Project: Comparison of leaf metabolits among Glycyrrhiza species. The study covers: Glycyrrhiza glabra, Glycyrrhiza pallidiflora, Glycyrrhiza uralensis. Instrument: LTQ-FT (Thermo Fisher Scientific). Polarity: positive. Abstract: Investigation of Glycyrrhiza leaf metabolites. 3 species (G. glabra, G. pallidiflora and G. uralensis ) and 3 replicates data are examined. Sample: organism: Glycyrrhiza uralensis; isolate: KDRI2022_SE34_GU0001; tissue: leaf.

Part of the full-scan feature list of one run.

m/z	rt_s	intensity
889.153	2060	6.2e4
889.186	2060	5.8e4
635.289	2060	2.9e4
630.334	2060	2.0e4
563.132	2060	2.0e4
771.184	2060	1.7e4
771.199	2062	9.7e4
911.187	2062	5.2e4
501.101	2062	4.6e4
609.218	2062	2.7e4
613.307	2062	2.4e4
631.201	2062	2.1e4
479.103	2062	1.8e4
626.245	2062	1.8e4
621.203	2062	1.7e4
466.117	2062	1.5e4
631.276	2065	9.4e4
977.365	2065	8.6e4
589.250	2065	3.9e4
972.347	2065	2.9e4
793.329	2065	2.7e4
684.345	2065	2.1e4
497.168	2065	2.1e4
611.232	2065	2.0e4
977.302	2065	2.0e4
977.340	2065	1.8e4
972.386	2065	1.7e4
631.249	2065	1.7e4
769.269	2065	1.6e4
811.921	2065	1.6e4
988.403	2065	1.6e4
689.300	2065	1.6e4
451.124	2067	8.0e4
605.188	2067	3.6e4
946.320	2067	3.3e4
271.188	2067	2.6e4
457.207	2067	1.7e4
798.217	2069	1.7e4
693.188	2071	8.9e4
771.378	2071	6.5e4
